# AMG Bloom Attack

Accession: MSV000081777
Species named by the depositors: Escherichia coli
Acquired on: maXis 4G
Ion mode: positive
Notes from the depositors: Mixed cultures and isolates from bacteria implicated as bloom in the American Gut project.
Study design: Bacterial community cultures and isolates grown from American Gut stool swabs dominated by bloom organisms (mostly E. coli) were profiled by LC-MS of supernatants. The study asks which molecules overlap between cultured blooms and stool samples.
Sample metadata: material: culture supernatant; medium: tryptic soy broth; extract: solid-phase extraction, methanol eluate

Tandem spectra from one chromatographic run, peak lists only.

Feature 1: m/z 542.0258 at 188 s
strong (>30%): 86.0570 116.0133 120.0263 136.0129 146.9769 148.0443 154.0528 155.0092 183.0625 212.9879 215.0367 229.0491 245.0037 284.0275
medium (5-30%): 118.0225 159.9725 164.9658 172.0416 180.0192 181.0204 193.0420 198.9978 214.9929 217.0342 224.0345 233.0285 244.0143 248.9778 252.0204 263.0274 312.0124 313.0155 342.0139 343.0350 437.0226 540.0699

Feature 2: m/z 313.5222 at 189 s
strong (>30%): 116.0160 177.9777 205.9593 273.0071 300.9891
medium (5-30%): 86.0567 131.9957 159.9745 178.9819 187.9593 204.9754 274.0105 301.9903
weak (<5%): 117.0191 160.9762 179.9838 183.0663 186.0111 188.9572 206.9612 211.0461 216.9665 230.9788 242.0280 255.0063

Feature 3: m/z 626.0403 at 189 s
strong (>30%): 177.9776 183.0635 205.9595 211.0459 273.0076 300.9895 326.0559 397.9973
medium (5-30%): 116.0158 159.9759 178.9811 187.9580 212.0495 229.0484 274.0107 301.9913 327.0583 399.0007 511.0303 512.0317
weak (<5%): 184.0668 206.9626 255.0077 370.0055 400.0035 483.0474

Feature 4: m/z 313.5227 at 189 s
strong (>30%): 116.0160 177.9782 205.9602 273.0076 300.9907
medium (5-30%): 86.0559 159.9758 178.9803 183.0611 187.9577 206.9606 274.0104 301.9925
weak (<5%): 117.0043 131.9937 132.9785 135.0266 135.9861 179.9779 186.0125 204.9747 211.0059 255.0050 272.9498 301.9678

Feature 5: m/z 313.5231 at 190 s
strong (>30%): 116.0161 177.9781 205.9591 273.0068 300.9875
medium (5-30%): 83.0451 86.0561 120.0332 123.0601 159.9705 178.9757 183.0567 185.9930 186.0107 187.9582 230.9838 231.9835 256.0221 273.6980 274.0114 302.0028
weak (<5%): 117.0069 131.9937 136.9882 147.0387 148.9905 198.0094 206.0232 206.9622 211.0462 244.9707 255.0017 265.0590 272.9458 294.0323 296.0154

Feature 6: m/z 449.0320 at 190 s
strong (>30%): 179.0346 215.0396 234.9980
medium (5-30%): 86.0550 116.0187 120.0249 122.9964 133.9887 148.0019 151.0128 152.0385 157.0058 161.0143 169.0543 177.9985 180.0359 183.0072 186.0034 207.0174 207.0525 216.0397 229.0532 235.0323 235.1535 235.9971 245.0104 263.0179 332.0042 403.0599 447.0040 447.0500 449.0264
weak (<5%): 143.0109 219.0108 242.9983 355.9637

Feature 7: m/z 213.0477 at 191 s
strong (>30%): 213.0489
medium (5-30%): 84.8999 95.9997 113.0264 118.9867 125.9147 138.0601 140.0489 155.0029 168.0552 183.0501 188.9214 211.0518
weak (<5%): 155.0810

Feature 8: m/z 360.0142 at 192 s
strong (>30%): 102.9910 156.0090 168.0024 270.0241 282.0204 300.0214 360.0140
medium (5-30%): 129.0097 141.0032 144.0168 153.9930 154.9986 165.9881 166.9965 170.0183 179.9964 181.0027 182.0110 184.9997 194.0039 195.9862 196.9871 198.0000 213.9868 223.0773 224.0381 226.9953 254.0377 258.0265 283.0229 296.0291 301.0206 314.0311 342.0129 343.0209 358.0241

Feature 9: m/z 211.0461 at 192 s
strong (>30%): 211.0481
medium (5-30%): 96.0306 98.0156 164.0315 183.0644 192.9543 208.9952
weak (<5%): 86.0531 87.0583 114.0373 116.9984 122.0006 126.9980 148.0042 151.9976 154.0045 155.0810 184.9741

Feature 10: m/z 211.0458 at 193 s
strong (>30%): 211.0467
medium (5-30%): 86.0579 98.0133 154.0060 183.0661
weak (<5%): 88.9133 98.0001 113.0203 113.9150 130.0056 138.0653 139.9818 148.0038 166.0474 183.0190 184.0437 189.9820 193.0373 196.8303

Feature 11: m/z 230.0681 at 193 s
strong (>30%): 86.0567 132.0383
medium (5-30%): 87.0537 99.0337 106.9593 116.9299 119.0338 133.0427 157.0510 180.9994 184.0481 184.0833 195.0464
weak (<5%): 201.9733

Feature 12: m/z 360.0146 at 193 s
strong (>30%): 102.9904 168.0005 184.9969 254.0346 270.0262 282.0174 300.0187 360.0137
medium (5-30%): 143.0221 148.0087 153.9923 155.0057 156.0094 166.9939 170.0152 179.9908 180.9836 182.0084 183.9879 184.0246 201.9897 202.0277 213.9787 215.0252 224.0451 225.0833 250.9203 252.0172 258.0135 258.0410 270.0005 281.0617 296.0237 314.0361 341.0027 342.0158

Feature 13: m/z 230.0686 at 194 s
strong (>30%): 86.0564 99.0348 132.0399
medium (5-30%): 87.0609 133.0281 181.0127 201.0167
weak (<5%): 94.0242 100.0356 135.0203 147.0193 184.0871

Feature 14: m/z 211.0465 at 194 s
strong (>30%): 211.0463
medium (5-30%): 86.0553 97.0198 98.0150 126.0697 138.0668 147.0391 166.0496 167.0692 183.0566 186.9522
weak (<5%): 110.0073 147.8756 148.0024 149.0329 152.9929

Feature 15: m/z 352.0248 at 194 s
strong (>30%): 179.0351 234.9984 352.0264
medium (5-30%): 122.9988 194.0272 195.0303 236.0033
weak (<5%): 116.0155 120.0205 125.0163 132.0393 137.0434 141.0018 154.0478 180.0386 193.0409 207.0144 221.0242 244.0023 279.0820 306.0117 324.0339

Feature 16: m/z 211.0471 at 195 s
strong (>30%): 211.0472
medium (5-30%): 86.0541 87.0571 95.0293 98.0132 110.0083 111.9832 114.0402 124.0349 126.0201 144.8941 147.8805 153.9967 156.0873 166.0489 171.0075 176.9952 177.9529 178.0415 183.0662 194.0251
weak (<5%): 127.0227

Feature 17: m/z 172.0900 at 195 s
strong (>30%): 102.0444 172.0914
medium (5-30%): 114.0389 127.0635 131.8671 151.9933
weak (<5%): 170.1813

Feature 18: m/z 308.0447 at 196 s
strong (>30%): 136.0126 164.9813 181.9988
medium (5-30%): 91.0100 118.9940 122.9862 146.9774 165.9813 182.9989 191.9722
weak (<5%): 92.0114 95.0104 123.9492 130.9515 135.0277 136.9950 148.0063 158.0191 162.0040 165.0535 175.9816 184.0358 192.0121 196.9340 206.0484 218.7499 218.7800 222.9291 252.0305 262.0649 262.9977 277.9710 305.9380 305.9796 305.9961 306.0764

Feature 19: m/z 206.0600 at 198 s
strong (>30%): 105.0215 122.0403 206.0600
medium (5-30%): 85.0257 106.0246
weak (<5%): 79.0179 103.0066 123.0432

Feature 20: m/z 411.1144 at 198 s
strong (>30%): 206.0597
medium (5-30%): 105.0214 122.0402 207.0621
weak (<5%): 85.0255

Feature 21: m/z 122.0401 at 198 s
strong (>30%): 105.0211
medium (5-30%): 79.0173 95.0034 99.8834 106.0258 122.0378
weak (<5%): 103.0057

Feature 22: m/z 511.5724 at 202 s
strong (>30%): 230.0110 254.0961
medium (5-30%): 120.0274 142.0218 212.9902 231.0137 245.0005 255.0970 337.0695 365.0523 401.0982 429.0823
weak (<5%): 82.0289 84.0113 130.0157 133.0004 141.9949 170.0383 183.0726 193.0395 224.0395 233.0204 244.0191 252.0132 255.0688 258.0399 313.0468 338.0781 392.0457 402.1027 430.0879 453.0081 455.0531 486.9915 506.7025

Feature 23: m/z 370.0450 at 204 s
strong (>30%): 177.9811 205.9621 229.0514 273.0123 300.9951
medium (5-30%): 86.0573 159.9790 183.0667 187.9574 211.0476 242.0320 274.0154 301.9977
weak (<5%): 131.9980 132.0407 158.9724 178.9846 179.9869 186.0176 206.9615 207.9647 212.0497 216.9623 230.0601 231.0542 241.0435 255.0060 300.9361 342.0939

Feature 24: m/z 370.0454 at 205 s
strong (>30%): 177.9808 205.9648 229.0511 273.0128 300.9956
medium (5-30%): 86.0598 159.9793 183.0674 187.9619 206.9682 211.0497 230.0516 241.0459 274.0161 302.0026
weak (<5%): 131.9927 132.0401 178.9859 184.0668 204.9773 218.0264 227.0447 230.9856 231.0626 242.0318 259.0261 273.1141 303.0028 338.0067 343.0891 368.0284

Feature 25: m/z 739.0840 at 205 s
strong (>30%): 177.9801 205.9641 229.0515 273.0121 300.9940 398.0052
medium (5-30%): 86.0565 120.0253 159.9786 183.0686 187.9621 211.0504 230.0565 236.0300 245.0043 274.0119 302.0004 399.0043 439.0931 440.0952 483.0493 511.0398
weak (<5%): 178.9832 188.9570 206.9637 212.9927 216.9859 222.0680 230.0129 255.0078 336.0378 344.0372 345.0360 441.1038 512.0473 583.0616

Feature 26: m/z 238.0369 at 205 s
strong (>30%): 178.0388 238.0391
medium (5-30%): 91.0134 93.0269 95.0403 105.0209 106.0221 114.9982 122.0158 122.0399 125.0135 141.9590 168.0425 179.0469 193.0012 193.0823 195.0656 206.0068 213.9884 217.9009
weak (<5%): 192.0691

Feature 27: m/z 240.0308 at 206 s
strong (>30%): 105.0214 122.0414 240.0333
medium (5-30%): 83.0387 91.0143 103.0078 104.9919 113.0083 123.0402 179.0433 180.0461
weak (<5%): 90.0132 92.0105 106.0219 125.0726 130.0197 156.0089 169.8781 178.0472 208.9538 216.1470

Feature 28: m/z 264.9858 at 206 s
strong (>30%): 103.0044 150.9200 153.9818 155.0056 191.0692 210.0205 220.8058 222.0134 237.8285 246.0294 247.0056 247.9923
medium (5-30%): 207.0617 224.9377 237.9273 238.0307 263.0317

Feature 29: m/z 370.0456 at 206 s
strong (>30%): 205.9609 229.0520 273.0122 300.9962
medium (5-30%): 86.0551 119.0050 130.0081 132.0462 159.9806 160.9773 161.9971 168.9805 177.9795 183.0675 183.9561 183.9890 184.0705 186.0159 187.9662 199.9842 206.0577 211.0550 212.0563 237.9944 241.0520 248.7911 253.9939 269.0457 274.0158 280.0376 301.0635 301.9991 325.9945 340.9795 344.9442 363.9410

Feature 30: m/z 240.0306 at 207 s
strong (>30%): 91.0132 105.0208 122.0388
medium (5-30%): 82.0241 106.0242 112.9980 123.0472 153.0053 164.9993 219.9231
weak (<5%): 143.0175
